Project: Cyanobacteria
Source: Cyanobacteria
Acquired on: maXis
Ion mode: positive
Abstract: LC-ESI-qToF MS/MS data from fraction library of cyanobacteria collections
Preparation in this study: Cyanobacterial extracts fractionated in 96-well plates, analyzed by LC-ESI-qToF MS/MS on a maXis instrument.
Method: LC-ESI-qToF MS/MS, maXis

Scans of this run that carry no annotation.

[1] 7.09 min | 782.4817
m/e,RA
121.1022,817
163.0767,893
181.0775,832
232.0760,726
277.2072,802
288.9301,878
313.2737,847
345.1805,832
366.2710,832
393.3093,893
399.7297,999
439.3353,847
465.1985,893
488.3207,847
545.4212,923
560.4062,696
573.4238,742
587.2851,847
641.3026,772
647.7956,696
650.4252,984
676.2876,711

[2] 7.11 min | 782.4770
m/e,RA
115.0770,756
161.0926,799
217.1428,785
219.2095,756
265.0494,756
313.2744,771
383.1213,785
391.0507,742
426.2062,728
430.7338,885
442.2769,742
488.2766,714
602.4642,756
603.4620,956
624.8920,814
650.4120,999
653.2983,885
679.2886,699
682.6895,985
691.1243,742
738.6924,771
780.3821,742

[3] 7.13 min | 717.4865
m/e,RA
159.0754,106
165.0932,103
180.1038,125
203.9578,114
225.0829,135
235.1392,129
259.2041,106
270.0563,108
306.1034,116
313.1532,120
333.2417,108
384.1971,103
487.3401,112
547.5845,137
559.3817,156
575.7803,106
631.4058,154
632.3858,106
633.4034,106
713.3491,116
713.8170,106
717.4792,999

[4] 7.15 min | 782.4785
m/e,RA
163.1070,77
185.0439,80
235.1482,81
244.1308,69
245.0660,73
265.1724,85
268.1755,72
285.2573,77
307.2360,76
363.1539,70
364.2167,81
394.2190,69
471.3397,78
492.8387,100
578.2614,73
641.3826,74
650.4244,138
653.3894,76
659.0896,78
687.7114,77
780.4692,132
782.4677,999

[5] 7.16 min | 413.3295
m/e,RA
101.0223,623
131.0039,738
173.0924,695
190.0865,927
226.0753,695
277.9365,695
285.2355,594
286.2431,710
297.2778,594
306.1381,594
315.3511,738
316.8664,710
344.2564,652
351.1332,608
370.8750,767
374.0940,652
381.1718,956
384.7629,985
386.2596,695
402.6873,854
405.7245,883
411.3045,999

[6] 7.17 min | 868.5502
m/e,RA
161.1000,68
205.1618,81
226.9469,74
283.1540,114
322.2737,62
380.2054,177
409.1916,69
448.1897,65
476.1699,68
481.3435,83
563.2079,66
567.2537,75
598.7227,65
691.3855,64
723.4946,94
726.2067,75
810.8528,66
842.8318,79
854.5107,68
864.4343,73
866.4602,156
868.5390,999

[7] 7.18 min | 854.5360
m/e,RA
176.0687,851
185.0466,402
203.1514,402
212.2087,409
269.1340,919
285.2373,429
362.6991,389
366.1892,999
368.1931,429
369.7207,402
413.2075,416
426.1938,402
443.2317,349
457.3228,349
480.3268,436
529.3456,402
670.3893,429
708.4631,590
748.3638,369
800.8865,382
813.4400,530
851.4715,543

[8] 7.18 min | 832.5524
m/e,RA
95.0848,77
135.0324,82
226.1203,74
233.2290,82
307.2627,103
344.2062,755
346.2165,103
358.3045,93
376.3180,140
381.0981,74
422.3197,72
632.4476,280
633.4566,123
650.4677,175
651.4659,132
669.5125,100
686.4836,999
687.4860,263
688.4930,222
689.3677,95
796.4741,103
832.5402,83

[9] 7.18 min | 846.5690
m/e,RA
252.2404,96
268.1463,95
271.2431,112
285.1499,99
358.2219,391
358.3098,96
359.2283,128
376.3223,152
435.7442,93
468.3071,123
646.4651,226
647.4750,98
664.4740,202
682.4797,183
683.4897,192
684.4970,143
698.6320,111
700.4980,999
701.4965,356
702.5020,223
703.5038,122
844.4705,199

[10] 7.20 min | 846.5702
m/e,RA
183.1780,52
233.2236,50
279.2648,49
289.2512,143
313.2697,52
358.2226,510
358.3017,57
359.2205,107
376.3217,58
405.3222,56
646.4644,141
648.4697,51
664.4800,84
665.4821,63
682.4878,104
683.4918,78
700.5005,999
701.5024,373
702.5012,71
843.4862,95
844.4797,62
846.5706,60

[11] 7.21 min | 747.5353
m/e,RA
151.1515,97
192.0979,90
213.0651,127
285.2510,109
339.2602,90
354.2060,102
359.1904,95
369.7326,94
425.1880,97
443.2661,94
507.3525,92
573.1391,101
608.2920,95
633.4268,125
682.1284,95
685.5259,159
703.5124,95
719.0223,99
743.4523,159
744.4996,159
745.4854,95
747.5243,999

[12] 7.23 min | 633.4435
m/e,RA
149.0423,438
158.9552,552
200.1107,523
218.1237,399
241.1440,999
242.1433,523
311.2623,561
319.1519,485
331.1093,466
331.2360,447
339.1614,457
351.2495,514
371.1862,647
371.2245,438
397.1635,618
404.7836,428
443.2616,476
538.3747,419
562.8264,628
571.7812,466
630.9073,637
631.3959,628

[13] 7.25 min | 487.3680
m/e,RA
142.9382,454
214.9255,413
241.0758,512
252.1237,479
275.0609,495
295.2057,421
315.1536,413
319.1340,495
326.8709,470
327.0545,512
339.2272,454
365.1541,545
366.3055,421
395.3646,413
419.1847,421
429.8671,495
432.2431,470
435.7467,446
453.2862,479
465.2244,429
466.2252,495
485.2523,999

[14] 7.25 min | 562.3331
m/e,RA
111.0247,769
187.1374,662
201.1283,769
207.1109,769
211.0363,635
211.1693,783
226.9562,689
254.1566,878
258.9000,729
263.1265,918
275.1995,621
288.9218,621
294.1158,743
295.1270,878
390.1344,810
397.1636,662
405.2841,635
414.7345,662
462.8021,756
489.2713,635
524.3997,864
560.3511,999

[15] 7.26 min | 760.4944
m/e,RA
143.1105,91
151.1123,67
154.0877,69
161.1280,74
165.1261,75
173.0952,66
179.1410,66
179.1756,91
217.1928,149
221.1973,66
235.2064,66
259.1370,67
274.1736,81
275.2094,73
288.0343,82
322.2798,93
358.2188,478
599.4054,73
610.4270,137
611.4352,67
628.4387,999
629.4472,262

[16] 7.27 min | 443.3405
m/e,RA
170.1019,22
213.1926,21
217.1309,26
224.0657,22
226.9439,22
231.0702,23
249.1425,24
308.2904,22
309.1682,21
323.2104,23
329.1872,23
333.1216,21
340.1878,21
349.6987,26
365.1896,23
369.7218,26
370.7331,25
405.1713,22
427.3635,24
441.1555,21
441.2600,23
443.3344,999

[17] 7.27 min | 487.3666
m/e,RA
90.9825,80
137.0589,79
142.9365,160
203.8553,102
223.0806,80
345.1394,75
359.6917,77
362.7216,84
363.0021,84
376.8784,92
377.2108,70
395.8351,108
405.3556,80
434.2309,89
436.6813,85
453.8026,89
458.7129,116
468.7893,77
484.7290,82
485.2552,80
485.3164,77
487.3605,999

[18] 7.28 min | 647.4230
m/e,RA
143.0889,433
193.1086,480
201.0969,575
257.2466,480
285.2431,999
298.1431,452
313.2692,452
324.2274,528
332.1887,547
345.2541,537
362.2328,518
362.9377,471
440.1611,528
467.3430,490
485.3589,876
485.3983,895
489.7549,612
533.4252,433
560.2689,500
567.3056,565
611.7862,500
628.4288,480

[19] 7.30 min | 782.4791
m/e,RA
147.0489,329
155.0817,335
313.2762,341
324.6790,383
377.2415,341
400.2306,323
408.2698,329
522.3315,335
563.4485,628
576.2383,347
632.4041,455
633.4004,407
640.3537,664
650.4230,999
651.4296,700
654.3800,407
709.2876,359
739.6336,383
754.4323,323
761.4599,341
762.6247,323
780.4458,562

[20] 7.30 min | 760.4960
m/e,RA
110.1078,27
119.0824,27
197.1880,43
200.1187,27
207.2100,33
217.1973,65
235.2073,91
304.2612,63
322.2726,78
323.2767,28
332.2587,43
358.2224,442
359.2264,56
482.3065,31
592.4150,137
593.4229,83
610.4290,136
610.5143,30
611.4362,63
628.4404,999
629.4434,273
630.4475,104

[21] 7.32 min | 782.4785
m/e,RA
105.0732,231
117.0648,245
227.1243,418
278.1427,249
288.2034,234
333.6965,252
349.1748,213
400.2276,242
408.2647,440
430.8500,209
509.2292,213
540.3203,303
616.2310,213
636.7950,202
641.3656,209
649.0936,206
650.4248,999
651.4249,224
654.3826,285
699.3538,252
780.4525,328
780.9703,249

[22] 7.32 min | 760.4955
m/e,RA
123.1162,35
154.0857,59
179.1786,52
207.2093,50
217.1925,35
218.1943,44
235.2067,134
236.2090,53
253.2132,68
304.2626,112
322.2724,65
323.2776,42
358.2220,451
359.2260,90
592.4198,179
593.4266,92
594.4244,43
610.4276,214
611.4319,76
628.4422,999
629.4432,524
630.4431,97

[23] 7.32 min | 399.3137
m/e,RA
156.0776,292
198.0943,326
199.0142,326
210.0386,320
214.0359,298
232.0459,292
253.1519,337
324.6894,348
328.6656,326
331.9935,392
333.6956,999
334.1974,602
335.6820,298
342.2032,309
344.2238,353
350.1963,298
354.2147,370
361.0148,359
382.3586,337
388.2203,491
397.2132,309
397.2898,458

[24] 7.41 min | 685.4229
m/e,RA
101.0204,192
116.8861,215
123.0418,182
158.1406,169
204.0603,242
211.0924,294
227.1241,182
237.9893,218
243.0890,179
409.2645,192
429.1723,539
430.1676,238
431.1765,182
494.8163,172
497.3067,999
498.3087,248
507.3615,185
572.2426,172
616.7149,182
623.7186,175
664.7332,225
683.1788,215

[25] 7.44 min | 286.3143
m/e,RA
105.0711,326
169.1923,376
171.0406,384
173.1529,326
217.1107,347
220.9340,369
240.9183,289
268.2770,376
284.1026,318
284.2603,297
284.2899,999
284.3328,847

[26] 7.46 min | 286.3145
m/e,RA
190.0375,45
208.9828,51
209.1181,63
219.1745,43
240.2242,45
246.9176,37
263.1221,50
268.3000,54
284.3310,206
286.3105,999

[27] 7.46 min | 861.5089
m/e,RA
193.1228,504
239.2346,541
247.1366,623
247.2023,541
269.0927,486
313.2946,531
315.1220,522
457.2050,669
482.2575,495
490.1041,541
512.2474,504
551.2960,999
553.3710,513
574.2444,504
608.3415,605
709.7135,531
773.3987,504
794.4459,495
815.4569,751
847.5840,559
858.5352,935
859.4785,935

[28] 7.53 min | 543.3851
m/e,RA
105.0690,134
137.9763,149
148.0701,205
234.1106,743
235.1099,151
275.1333,271
291.0890,147
291.1282,238
305.1640,129
313.2730,227
347.1690,147
391.1648,134
479.3199,180
481.3380,588
482.3373,271
483.3348,162
502.7682,131
511.3464,999
512.3484,572
513.3644,541
528.3949,140
541.0095,145

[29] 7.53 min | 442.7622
m/e,RA
174.1494,129
180.1092,133
222.0948,131
231.1427,123
238.1120,133
249.1340,143
259.1593,129
263.1024,133
267.2086,129
296.1227,180
309.1824,131
323.1391,127
325.2018,227
326.2076,141
360.7255,184
369.7255,999
370.1634,133
370.2292,385
370.3694,174
370.7293,145
381.7434,141
390.7231,141

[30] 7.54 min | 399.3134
m/e,RA
116.0419,800
175.1147,707
220.9308,753
251.1605,738
261.1560,738
264.0556,753
265.1077,800
281.1011,707
284.0822,815
285.2422,922
292.9017,969
293.1780,707
310.9172,753
331.1559,815
343.1496,877
361.7105,999
365.1709,845
368.2123,753
389.2305,937
397.2202,753
397.2543,753
397.2882,768

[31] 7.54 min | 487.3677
m/e,RA
112.0504,96
121.0628,78
158.9675,98
159.1207,112
161.9197,100
200.9475,81
205.2043,87
271.2167,94
302.2504,87
303.1473,76
343.8763,92
351.2341,92
362.2651,299
365.3040,94
368.2008,96
379.1812,96
424.1870,80
427.2463,109
441.2102,81
446.0058,92
485.2993,163
487.3604,999

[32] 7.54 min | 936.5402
m/e,RA
159.1124,109
301.2133,123
321.2172,95
330.1257,99
418.1988,94
421.1753,94
456.2485,97
477.2725,129
488.2721,105
575.2934,94
763.3677,118
772.8996,105
804.5125,109
839.3401,109
843.2195,125
867.4218,97
868.5373,999
868.6061,161
869.5427,563
870.5453,137
890.5106,142
933.4816,103

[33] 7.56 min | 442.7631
m/e,RA
154.0863,70
207.2083,59
228.0502,75
231.1381,100
247.1113,58
249.1544,71
256.0840,78
323.2011,59
325.2043,78
346.6966,60
351.7168,172
356.1415,64
360.7203,128
361.2180,95
364.2256,59
369.7268,999
370.2281,627
370.7282,131
371.7244,77
383.2192,72
390.1918,58
423.7610,59

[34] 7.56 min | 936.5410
m/e,RA
130.0717,53
202.0552,48
240.9152,51
267.1502,58
330.1247,81
350.1982,49
380.1316,49
422.2628,50
477.2797,135
557.9543,53
592.1814,53
595.3823,54
625.3401,86
722.4894,70
827.8537,66
868.3511,53
868.5390,999
869.5479,361
870.5512,129
871.5510,61
890.5068,128
891.5091,52

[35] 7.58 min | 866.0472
m/e,RA
226.9542,380
283.1486,725
369.7274,659
370.2300,420
370.7290,385
380.2035,840
436.2324,362
442.7575,720
443.2579,893
682.4750,521
683.4824,367
700.4987,424
702.4936,327
722.4813,999
723.4711,310
724.4772,340
793.0009,340
795.4999,389
846.5579,738
862.4904,477
863.5482,354
866.0343,588

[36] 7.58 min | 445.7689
m/e,RA
154.0855,52
246.0674,48
249.1522,70
303.2340,50
307.1979,50
316.1507,50
318.1178,55
335.1812,44
360.7173,67
369.7250,462
370.2298,331
370.4538,45
370.7312,91
371.2212,75
371.7225,68
383.2276,52
423.2652,54
442.7561,466
443.2552,535
443.3341,999
443.7582,188
444.2536,168

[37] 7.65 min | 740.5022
m/e,RA
159.1158,53
171.1083,48
193.0674,49
202.0891,54
233.1021,48
314.2674,53
329.2177,54
347.2323,55
360.7462,69
368.1897,48
515.2018,54
534.8658,52
581.4324,76
613.4307,84
614.4350,55
632.7781,47
676.4341,68
708.4634,202
709.4630,121
728.1505,51
738.8341,56
740.4921,999

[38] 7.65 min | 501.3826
m/e,RA
129.0387,109
158.9978,70
226.9565,94
245.1317,76
264.1366,88
274.0912,70
312.3756,90
340.1774,79
343.1831,100
356.0551,92
362.2182,72
364.2817,98
388.6891,116
410.1469,72
419.2214,107
419.3600,76
439.2478,90
447.7185,101
454.2487,74
455.1909,90
499.1558,68
501.3781,999

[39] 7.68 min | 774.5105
m/e,RA
109.1002,65
197.1881,42
202.0468,36
212.1249,48
217.1943,99
235.2060,96
285.2407,145
296.6918,45
304.2642,40
332.2627,77
372.2376,366
373.2389,65
502.3315,39
606.4323,219
624.4448,178
625.4468,82
642.4568,999
643.4604,383
644.4651,99
646.4645,36
708.4784,45
774.5005,41

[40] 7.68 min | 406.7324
m/e,RA
109.1037,50
149.0229,58
158.9955,57
210.0466,53
213.1243,98
229.0842,50
264.0901,56
270.1352,62
296.1195,55
329.6802,52
340.7006,119
341.1804,48
341.7136,48
349.1912,57
353.6894,54
363.0294,54
368.2147,50
388.2236,66
391.3427,52
399.2088,55
400.2235,49
406.7270,999

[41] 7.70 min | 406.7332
m/e,RA
189.0804,281
210.0439,999
211.0508,296
214.0401,284
226.0389,389
228.0544,870
246.0647,266
250.0827,332
253.1485,305
264.0885,383
286.0907,275
296.1147,269
304.2669,269
322.1349,395
331.6997,353
340.7024,679
341.2039,377
350.2007,320
368.2080,768
386.2211,287
388.2122,780
389.2194,299

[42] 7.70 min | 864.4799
m/e,RA
215.0424,28
283.1524,37
353.2516,27
406.2304,37
407.2339,26
543.2994,26
544.2905,38
601.9031,26
664.4406,37
664.4924,39
722.4771,60
723.4868,35
767.0739,28
776.4403,28
796.4805,999
797.4840,476
798.4865,159
799.4811,27
804.4399,29
818.4609,71
819.4656,44
861.4914,28

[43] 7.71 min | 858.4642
m/e,RA
210.0413,287
228.0523,118
246.0648,125
352.1467,169
370.1506,166
406.2304,432
407.2336,143
420.1389,108
424.2400,498
425.2441,189
538.2654,165
556.2759,150
557.2653,106
634.3162,100
652.3438,109
695.4869,99
698.3614,112
766.4622,109
796.4783,999
812.4468,904
813.4430,502
814.4537,117

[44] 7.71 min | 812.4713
m/e,RA
195.1138,544
276.1580,418
290.1732,447
313.2744,611
327.1086,500
342.7003,432
406.7328,447
407.7401,648
408.2386,418
528.3497,425
541.2914,679
541.3389,440
583.3350,484
630.8272,432
653.3593,999
765.4311,626
775.4589,425
777.4852,596
778.4634,872
793.4618,515
810.4445,552
810.5117,462

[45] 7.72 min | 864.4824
m/e,RA
283.1482,68
380.2047,28
424.2389,30
544.2825,29
646.4316,25
722.4784,37
796.4799,999
796.6105,28
797.4807,362
797.5811,26
798.4810,157
799.4902,39
818.4597,88
819.4608,23
841.9247,22
862.5016,21

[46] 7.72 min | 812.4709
m/e,RA
137.1312,489
195.1718,474
242.1428,496
313.2670,540
315.1213,429
332.7113,444
341.7130,489
361.2209,659
367.6775,452
373.1040,851
406.7204,999
407.2291,489
409.2237,518
424.1743,429
427.2377,444
619.4503,437
653.3853,577
765.4181,444
766.4366,444
776.0118,474
777.4774,858
810.5078,555

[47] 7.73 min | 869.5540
m/e,RA
123.1123,136
176.0681,136
205.0820,160
321.1527,147
340.6983,142
380.2017,196
400.0954,191
409.2734,185
430.1636,139
455.2938,211
647.4302,144
657.4706,147
722.4751,327
723.4896,188
726.4693,157
774.4933,142
797.4800,682
798.4839,999
799.4901,260
819.9174,191
820.4532,147
866.5240,178

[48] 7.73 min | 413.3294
m/e,RA
141.9982,252
145.0142,223
188.0176,218
193.1196,243
210.0310,235
237.1300,248
264.0909,265
265.0978,458
268.0875,248
270.1122,260
300.1121,231
312.0867,252
339.6819,651
343.1762,231
348.6910,999
349.6945,386
352.7162,269
356.7159,248
358.1683,248
370.2130,231
389.1752,223
411.2358,298

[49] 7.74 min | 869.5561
m/e,RA
123.1102,179
175.1068,179
176.0624,240
184.1759,185
225.1188,182
283.1482,462
291.0754,191
314.2778,203
380.2005,288
455.2777,179
469.2897,203
497.2186,188
722.4755,553
723.4875,298
796.4929,285
797.4804,631
798.4832,999
799.4965,364
819.4727,264
866.3436,301
867.4070,243
867.5401,316

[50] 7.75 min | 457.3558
m/e,RA
119.0803,495
179.1089,495
181.1069,561
205.0765,390
211.2039,419
235.1331,409
240.9645,428
285.0962,428
285.2340,571
311.2367,381
331.1632,685
336.6659,504
337.1992,438
340.7096,428
344.2090,476
381.3119,361
406.7290,999
407.2174,409
415.7133,533
418.2355,533
427.2340,428
437.3267,514

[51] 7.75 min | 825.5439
m/e,RA
162.0869,123
173.1266,119
273.1002,106
279.1225,113
285.2340,108
313.0898,126
319.2654,104
331.6995,125
336.1183,106
341.1264,108
352.2108,106
406.7240,108
407.2126,106
497.3040,292
569.2920,273
644.4716,121
696.3727,104
783.5134,117
821.4999,272
822.4940,314
823.5150,699
825.5344,999

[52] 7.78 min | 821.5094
m/e,RA
135.1136,259
226.9493,303
229.1461,273
273.1772,403
288.9194,268
313.2733,313
329.1060,268
349.1996,353
391.1850,263
408.7255,263
422.2140,288
495.3014,283
497.3058,547
498.3175,288
501.3195,298
550.8737,268
569.2883,323
691.3516,581
818.4581,343
819.4878,537
819.5488,283
821.4983,999

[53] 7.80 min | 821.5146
m/e,RA
211.1317,363
213.0943,410
219.1743,376
229.1232,376
239.1206,363
295.1168,349
313.2767,383
347.1915,438
349.2057,370
349.7328,465
373.2326,349
381.2274,356
386.2092,349
427.1438,363
479.3942,370
497.3142,739
498.3080,657
661.4663,424
679.3813,383
692.3549,370
720.4052,410
819.4875,999

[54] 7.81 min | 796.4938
m/e,RA
173.1267,260
185.1253,252
285.2431,300
324.1599,230
325.1424,216
326.9429,252
351.2173,230
406.7278,351
408.2708,322
409.2968,216
541.2974,263
577.4488,234
654.3877,249
665.4474,278
671.4674,498
672.4844,245
676.4224,256
766.5032,999
767.5156,443
768.5052,242
793.4694,549
794.4734,242

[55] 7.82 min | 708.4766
m/e,RA
153.0636,388
164.1128,368
195.1387,347
239.2345,361
269.1345,555
269.1742,375
283.1405,361
294.0715,340
349.8928,423
366.1417,347
366.1885,999
438.1598,347
451.2122,409
481.7852,763
497.3077,402
531.3813,354
549.4028,333
552.2990,382
628.7642,368
664.4819,340
694.3779,347
705.3951,534

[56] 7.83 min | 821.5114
m/e,RA
151.0487,335
225.1339,276
360.2020,399
395.1576,280
408.7614,295
427.1602,280
449.2952,330
458.2320,300
497.3037,404
498.3105,320
560.7881,315
568.3152,463
569.2931,458
589.7333,330
643.4417,433
661.4583,300
702.1194,285
809.2734,280
817.4637,354
818.4734,374
819.4902,394
821.4991,999

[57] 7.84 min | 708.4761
m/e,RA
163.1150,293
176.0663,538
186.1207,371
189.1660,299
216.1032,293
245.1382,311
269.1365,664
270.1367,299
303.1616,317
313.2723,317
317.1747,335
354.0977,383
362.2181,317
366.1898,999
366.2372,335
367.1995,508
420.2452,377
480.3209,490
632.2630,407
649.1141,317
658.9684,323
705.2985,311

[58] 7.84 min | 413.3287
m/e,RA
109.1017,92
121.0980,92
140.0227,121
144.1435,92
171.1162,87
200.0376,85
221.0851,90
244.0860,72
293.0589,75
323.1575,69
326.1340,94
329.1819,97
335.0505,74
338.6999,89
344.7300,82
351.7048,122
364.1833,85
369.1912,69
384.9745,79
388.2854,85
411.2968,99
413.3236,999

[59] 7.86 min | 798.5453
m/e,RA
264.1753,21
285.2419,22
320.8571,21
379.1839,20
407.2255,21
469.2864,26
499.2578,24
603.4471,37
620.4575,21
654.3856,24
655.3894,24
671.4744,75
734.4871,41
766.5049,248
767.5052,136
768.5128,25
777.5325,23
794.4690,24
795.4835,74
796.3817,26
796.4803,999
796.7575,21

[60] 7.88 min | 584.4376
m/e,RA
133.0828,168
189.1135,230
234.1448,999
235.1529,320
258.1571,179
289.1903,187
306.2050,570
307.2006,390
308.2135,195
351.2301,211
354.0931,230
378.2203,246
434.1148,242
453.2431,195
513.2874,226
515.1829,176
559.3459,234
567.3835,172
576.8072,172
581.4340,234
582.3714,195
582.8644,179

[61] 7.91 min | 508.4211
m/e,RA
95.0964,72
135.1142,114
143.0866,91
145.0999,106
175.1462,70
183.1148,70
225.1217,98
287.1261,70
288.9231,66
311.2385,102
335.2831,131
340.6948,75
353.2821,999
354.2870,270
355.2839,89
365.1252,70
372.3945,69
388.2572,70
428.2039,66
493.2543,71
493.3472,68
498.2664,67

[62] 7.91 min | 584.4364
m/e,RA
155.0819,74
183.1347,66
226.9470,60
234.1468,979
235.1502,123
285.2272,64
299.9606,60
301.2097,60
306.2056,219
307.2104,97
351.2751,75
377.2075,70
390.3267,63
398.2307,60
413.2075,66
423.2773,83
493.3825,62
547.4727,60
568.5107,62
581.4094,71
582.3976,73
584.4277,999

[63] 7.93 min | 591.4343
m/e,RA
135.1133,42
149.1320,41
157.1109,43
183.1239,47
215.1763,42
245.1595,40
275.2553,42
285.2372,47
288.2468,41
388.1826,50
393.3505,69
396.7385,42
411.3607,999
411.4331,45
411.4896,42
412.3655,196
429.3668,80
430.3686,86
431.3676,43
460.6845,50
464.2198,40
589.3893,111
